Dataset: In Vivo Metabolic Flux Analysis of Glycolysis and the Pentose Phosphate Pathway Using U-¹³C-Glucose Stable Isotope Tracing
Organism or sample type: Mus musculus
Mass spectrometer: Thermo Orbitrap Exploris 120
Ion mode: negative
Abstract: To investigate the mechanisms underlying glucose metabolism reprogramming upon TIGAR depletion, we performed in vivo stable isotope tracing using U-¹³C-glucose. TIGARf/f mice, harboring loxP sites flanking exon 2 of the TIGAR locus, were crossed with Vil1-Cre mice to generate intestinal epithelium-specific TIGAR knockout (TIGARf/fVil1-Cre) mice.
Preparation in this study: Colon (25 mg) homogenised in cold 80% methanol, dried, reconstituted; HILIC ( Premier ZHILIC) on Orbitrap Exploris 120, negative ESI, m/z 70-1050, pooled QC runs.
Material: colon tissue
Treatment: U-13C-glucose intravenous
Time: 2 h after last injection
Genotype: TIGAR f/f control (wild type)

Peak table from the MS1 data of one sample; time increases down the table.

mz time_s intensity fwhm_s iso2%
286.9820 50 2.5e5 3 48
112.0171 50 2.5e5 2 -
287.9799 50 3.0e5 4 -
226.9608 50 2.9e5 3 -
238.9128 50 4.4e5 23 -
339.9859 50 3.3e5 2 -
115.0765 51 2.5e5 5 -
232.8592 52 1.4e6 1 -
233.8973 52 7.2e5 2 -
209.8529 52 6.8e5 1 -
158.9011 52 4.2e5 2 -
234.8550 52 2.6e5 1 -
129.0557 52 6.8e5 2 -
217.0176 52 3.9e5 5 -
199.8510 53 3.0e5 14 -
311.2228 53 2.9e5 14 -
101.0608 53 2.5e5 6 -
201.0255 53 5.6e5 3 -
168.9894 53 1.1e6 6 -
73.0295 53 4.2e5 11 -
234.9758 54 2.0e6 13 -
168.9893 54 1.1e6 1 -
201.0255 54 6.2e5 3 -
159.9392 54 4.7e5 6 -
168.9894 55 1.0e6 1 -
227.0674 55 1.0e6 4 -
118.9269 56 5.0e5 3 -
326.9927 56 2.4e5 4 -
168.9894 56 1.2e6 2 -
99.9257 56 3.7e5 4 -
223.0360 57 3.0e5 4 -
149.0608 57 6.7e5 5 -
114.9493 57 4.1e5 2 -
233.0125 57 2.5e5 3 -
118.9269 58 4.5e5 2 -
467.3015 58 5.3e5 12 -
194.9058 59 1.9e6 16 -
234.9758 60 2.0e6 7 -
141.0169 60 3.5e5 27 -
159.9392 61 4.6e5 25 -
233.8671 61 3.3e5 14 -
168.9893 61 1.1e6 2 -
294.8311 61 5.1e5 12 -
118.9269 61 4.3e5 5 -
218.8519 62 2.9e5 14 -
179.8826 62 2.7e5 3 -
217.8539 62 1.2e6 15 -
168.9894 62 1.1e6 6 -
214.8593 62 5.3e5 19 -
80.9652 62 3.1e5 4 -
405.2645 62 7.5e5 13 -
199.8510 62 3.4e5 6 -
114.9493 62 3.9e5 4 -
153.9816 62 2.5e5 4 -
201.0255 63 7.7e5 14 -
257.0779 63 3.1e5 5 -
194.9058 64 1.8e6 4 -
271.9404 64 4.5e5 15 -
118.9269 64 4.5e5 3 -
89.0244 64 3.8e5 9 -
203.0020 64 2.9e5 3 -
154.9474 65 2.6e5 18 -
184.0695 65 4.0e5 1 -
261.0074 65 3.6e5 2 -
640.2402 65 2.5e5 31 -
139.0764 65 5.5e5 1 -
233.0125 66 6.7e5 3 -
129.0194 66 4.4e5 3 -
90.0188 66 2.7e5 1 -
87.0087 67 9.7e5 3 -
112.0517 67 7.6e5 8 -
389.1218 67 3.8e5 3 -
205.0482 67 2.4e5 4 -
140.0798 67 4.6e5 4 -
299.0071 67 4.2e5 4 45
405.0957 67 3.2e5 3 -
300.0051 68 7.7e5 4 -
264.9810 68 6.1e5 4 -
134.0472 68 1.5e6 1 -
283.9952 69 2.9e5 4 -
524.2994 69 2.2e6 38 -
168.9894 69 1.0e6 4 -
175.0183 70 5.4e5 2 -
112.0517 70 7.0e5 2 -
115.0401 70 2.8e5 4 -
184.0696 70 1.6e6 2 -
175.0183 70 5.5e5 2 -
227.9972 70 4.1e5 3 -
233.9725 71 7.0e5 3 -
136.8917 71 7.3e5 8 -
525.3029 71 6.0e5 37 -
522.2838 71 2.6e5 25 -
392.0111 71 2.5e5 5 -
369.2282 72 9.2e5 14 -
118.9269 72 5.9e5 2 -
195.9058 72 3.8e5 14 -
469.1535 72 2.6e5 8 -
114.9341 72 1.1e6 9 -
135.0506 72 1.1e6 1 -
348.0041 72 2.6e5 4 -
383.0280 72 1.3e6 5 4
364.0203 72 3.1e5 3 -
135.0442 72 3.0e5 4 -
358.9836 72 2.5e5 4 -
302.0662 73 1.6e6 4 30
382.0303 73 7.8e5 5 -
507.2055 73 3.9e5 5 -
304.9791 73 3.5e5 10 -
326.1107 73 2.1e6 4 5
674.3770 73 5.3e5 4 14
84.9512 73 6.3e5 1 -
118.9269 73 5.5e5 3 -
619.2889 73 3.8e5 18 -
384.0254 73 3.2e5 5 -
514.2844 73 2.7e5 9 -
599.3203 74 5.4e5 32 -
82.9541 74 2.0e6 2 -
112.0517 74 7.0e5 11 -
194.0128 74 4.5e5 7 -
118.9269 75 4.1e5 1 -
161.9136 76 3.2e5 6 -
294.8311 76 2.8e5 5 -
234.9758 77 2.2e6 16 -
238.9128 77 2.8e5 6 -
147.0299 78 1.5e6 2 -
229.9298 78 4.8e5 9 -
201.0255 79 9.8e5 11 -
136.8917 79 6.4e5 2 -
129.0193 79 4.5e5 2 -
211.9193 79 2.8e5 9 -
226.8303 80 6.2e5 2 -
126.9050 80 1.3e6 2 -
111.0200 80 5.1e5 1 -
114.9341 81 1.5e6 2 -
136.8917 81 8.6e5 2 -
135.8948 81 2.7e5 8 -
114.9493 81 4.7e5 15 -
197.0228 81 3.4e5 1 -
169.0176 81 2.8e5 2 -
201.0255 82 8.5e5 2 -
94.9950 82 4.4e5 2 -
73.0295 82 3.7e5 14 -
298.9819 82 2.6e5 2 -
153.0306 82 1.0e6 2 8
359.0031 82 7.3e5 3 -
325.0653 82 4.7e5 3 -
651.3499 82 3.8e5 3 16
299.9798 82 3.5e5 2 -
543.0515 82 3.3e5 2 -
544.0489 82 3.1e5 2 -
194.0128 82 1.3e6 6 -
306.0579 82 1.3e6 4 -
247.0757 82 1.3e6 4 -
152.0353 82 1.2e6 4 11
360.0008 82 1.1e6 3 6
249.0824 82 7.6e5 4 -
140.0353 82 6.0e5 3 -
360.9982 82 5.7e5 4 -
325.0529 82 5.4e5 3 16
525.0877 82 4.8e5 2 -
89.0244 82 4.7e5 11 -
293.1799 82 3.6e5 7 -
509.1138 82 3.5e5 2 -
250.0857 82 3.2e5 3 -
182.0458 82 2.6e5 2 -
487.1318 82 2.3e6 2 13
246.0723 82 1.5e6 4 -
248.0790 82 1.5e6 3 -
265.1479 82 1.1e6 9 -
177.0339 82 1.0e6 3 8
112.0516 82 6.8e5 2 -
244.0595 82 3.9e5 3 -
82.0298 83 3.4e5 3 -
112.9856 83 4.9e5 3 -
114.9493 83 4.8e5 2 -
80.9652 83 4.4e5 3 -
282.0394 83 3.7e5 3 -
114.9341 83 1.9e6 2 -
153.0306 83 9.6e5 2 -
436.0178 83 9.3e5 2 -
159.9392 83 6.0e5 4 -
417.0567 83 5.7e5 2 -
194.0492 83 2.6e5 4 -
182.0459 83 2.3e5 1 -
210.0078 83 1.4e6 3 5
435.0204 83 6.7e5 2 -
401.0826 83 4.8e5 2 -
437.0148 83 2.4e5 2 -
98.9490 83 2.4e5 21 -
194.9058 84 1.1e6 1 -
168.9894 84 9.7e5 6 -
572.0567 84 5.4e5 2 -
203.0866 84 4.6e5 5 -
340.9930 84 4.5e5 4 -
348.0043 84 2.5e5 3 -
379.1007 84 1.1e6 2 7
324.9770 84 6.9e5 3 -
136.0283 84 5.9e5 1 -
118.9328 84 3.5e5 8 -
118.9269 84 1.1e6 8 -
202.0788 84 9.3e5 5 -
197.0229 84 3.2e5 4 -
572.2186 84 2.4e5 5 -
92.0254 85 1.3e6 4 -
99.9258 85 6.4e5 8 -
217.0217 85 9.2e5 4 -
227.9255 85 3.6e5 3 -
464.0252 85 3.3e5 2 -
235.9566 85 2.0e6 2 -
326.9895 85 1.5e6 4 44
114.9341 85 1.7e6 2 -
232.9620 85 1.1e6 3 11
571.2889 85 4.4e5 11 -
486.0074 85 4.3e5 3 -
501.9814 85 3.0e5 3 -
463.0280 85 2.4e5 3 -
194.9059 86 2.2e6 9 -
293.0517 86 2.1e6 3 -
309.0257 86 9.9e5 3 9
656.9817 86 2.5e5 2 -
112.0517 86 1.3e6 11 -
365.9429 86 4.1e5 4 -
364.9452 86 3.5e5 3 -
181.0507 86 6.7e5 2 -
192.0666 86 2.9e5 4 -
251.9699 86 1.8e6 5 4
250.9721 86 1.1e6 5 41
121.0295 86 9.0e5 3 -
89.0244 87 5.7e5 5 -
172.9579 87 2.7e5 7 -
154.9474 88 3.4e5 3 -
101.0608 88 2.8e5 5 -
168.9894 89 8.0e5 1 -
141.0170 89 4.2e5 3 -
229.9299 89 5.0e5 7 -
141.0169 90 4.3e5 3 -
118.9269 90 4.0e5 3 -
304.9791 90 2.6e5 9 -
160.9355 90 4.9e5 6 -
271.9404 91 4.5e5 7 -
233.8672 92 3.0e5 6 -
211.9193 92 2.7e5 7 -
141.0169 92 4.8e5 1 -
131.0714 93 9.0e5 3 8
117.0557 93 2.7e5 4 -
161.9136 94 1.1e6 2 -
171.8853 94 8.2e5 2 -
217.8782 94 5.0e5 3 -
216.8803 94 2.5e5 3 -
168.9894 95 9.0e5 5 -
89.0244 95 3.8e5 2 -
241.9227 95 4.3e5 2 -
247.8923 95 2.1e6 2 -
106.9185 95 1.4e6 1 -
197.9064 95 1.0e6 2 52
225.9266 95 6.6e5 2 -
249.8920 95 5.0e5 2 -
240.9249 95 4.5e5 3 -
206.9745 95 3.2e5 2 16
173.8824 95 2.9e5 2 -
203.0866 95 2.7e5 2 -
247.8985 95 2.6e5 2 -
236.8416 95 2.6e5 3 17
112.0517 95 7.9e5 9 -
235.8439 95 4.8e5 3 -
161.9136 96 1.2e6 2 -
134.8947 96 6.6e5 1 -
115.9207 96 3.5e5 4 -
146.9660 96 7.8e5 2 -
236.0048 96 4.2e5 3 -
254.0154 97 9.1e5 3 3
114.9341 97 3.0e5 2 -
134.8947 97 8.9e5 2 -
99.0087 98 7.1e5 2 -
136.8917 98 2.8e5 13 -
85.0043 98 2.6e5 11 -
71.0138 98 2.5e5 2 -
89.0244 98 4.4e5 3 -
112.9856 98 2.7e5 5 -
211.9193 98 2.4e5 14 -
168.9894 98 7.0e5 6 -
142.9986 98 6.4e5 2 -
114.9341 98 5.9e5 5 -
73.0295 98 2.8e5 2 -
111.0088 98 3.4e5 4 -
118.9269 98 3.2e5 2 -
112.9879 98 3.2e5 4 -
173.0091 99 1.0e6 8 -
129.0194 99 6.8e5 8 -
114.9493 99 3.4e5 5 -
71.0138 99 3.3e5 2 -
117.9287 99 1.3e6 13 -
226.9964 99 9.9e5 8 33
99.0087 99 7.8e5 1 -
149.9867 99 2.5e5 2 -
203.0231 99 2.3e5 14 -
290.9451 99 1.2e6 7 4
272.9345 99 2.7e5 7 -
194.9059 99 8.6e5 3 -
100.0040 100 3.5e5 2 -
87.0087 100 3.4e5 2 -
134.8949 101 7.1e5 2 -
72.9931 101 9.4e5 2 -
89.0244 101 6.1e5 2 -
288.9294 102 5.8e5 2 -
89.0244 102 5.9e5 2 -
198.9340 102 3.6e5 3 -
216.9447 102 3.3e5 3 -
203.0230 102 2.5e5 2 -
89.0245 103 5.2e5 2 -
203.0230 103 2.6e5 1 -
194.9058 103 1.2e6 4 -
114.9341 103 5.5e5 2 -
256.0285 104 8.4e5 3 5
134.8947 104 6.2e5 1 -
271.9404 104 4.0e5 13 -
233.8672 104 2.5e5 13 -
114.9341 104 5.4e5 1 -
229.9299 104 4.1e5 14 -
134.0472 105 2.8e5 5 -
203.0231 106 3.0e5 2 -
89.0244 107 5.3e5 2 -
114.9493 107 3.9e5 4 -
134.0472 107 3.1e5 13 -
191.9838 108 6.0e5 22 -
134.8947 108 4.9e5 4 -
203.0231 108 3.6e5 14 -
163.0182 108 3.5e5 1 -
89.0244 108 5.4e5 2 -
114.9493 108 3.8e5 1 -
180.0336 109 1.4e6 3 4
85.0043 109 3.7e5 27 -
218.9583 109 2.9e5 14 -
152.0294 109 2.7e5 1 -
80.9651 109 4.2e5 1 -
89.0244 109 6.1e5 3 -
87.0451 109 2.8e5 5 -
80.9652 110 6.3e5 2 -
152.0232 111 7.4e5 3 -
112.0516 111 6.9e5 2 -
168.9894 111 6.6e5 4 -
248.9569 111 7.4e5 3 13
118.9269 111 3.7e5 7 -
203.0866 111 3.1e5 4 -
251.9515 111 1.3e6 3 -
419.9980 111 8.9e5 3 6
327.9860 111 8.5e5 4 -
202.0788 111 6.8e5 4 -
419.0004 111 4.9e5 3 -
103.0037 111 3.0e5 3 -
117.9289 112 1.3e6 2 -
325.0416 112 9.9e5 3 -
168.9893 112 6.1e5 2 -
512.0102 112 5.9e5 2 -
326.9882 112 4.9e5 4 44
341.0154 112 4.5e5 3 -
267.9648 112 3.4e5 4 -
511.0126 112 2.6e5 2 -
232.9409 112 2.3e5 3 -
117.9287 112 1.4e6 7 -
89.0244 112 6.4e5 3 -
114.9493 112 4.0e5 1 -
88.0404 112 2.4e5 8 -
114.9493 113 3.6e5 2 -
249.0075 114 3.7e5 3 -
160.9355 114 5.9e5 21 -
229.9299 114 2.7e5 4 -
89.0244 115 5.9e5 2 -
114.9493 115 3.9e5 2 -
271.9404 115 2.9e5 4 -
283.0684 115 7.5e5 4 6
117.0557 115 6.5e5 3 -
203.9474 116 3.0e5 6 -
168.9894 117 5.6e5 6 -
90.0188 117 9.8e5 4 -
99.0087 117 6.2e5 2 -
142.9986 117 5.8e5 5 -
129.0194 117 3.8e5 4 -
71.0138 117 3.1e5 4 -
111.0088 117 2.6e5 5 -
573.1101 117 8.6e5 3 -
173.0091 117 8.3e5 5 -
135.0313 117 8.3e5 4 -
591.0739 117 3.8e5 4 -
118.9269 117 3.6e5 4 -
377.0715 117 3.4e5 4 -
366.9987 118 1.5e6 3 5
272.0902 118 1.2e6 4 -
592.0717 118 8.8e5 3 11
860.1535 118 3.3e5 2 37
330.0692 118 2.8e5 3 -
270.0836 118 1.3e6 3 -
271.0869 118 8.3e5 3 -
557.1362 118 7.5e5 3 12
268.0708 118 6.7e5 3 -
114.9493 118 4.3e5 4 -
191.0197 118 2.8e5 4 -
194.9059 118 1.4e6 1 -
89.0244 118 7.2e5 4 -
99.9258 118 3.1e5 37 -
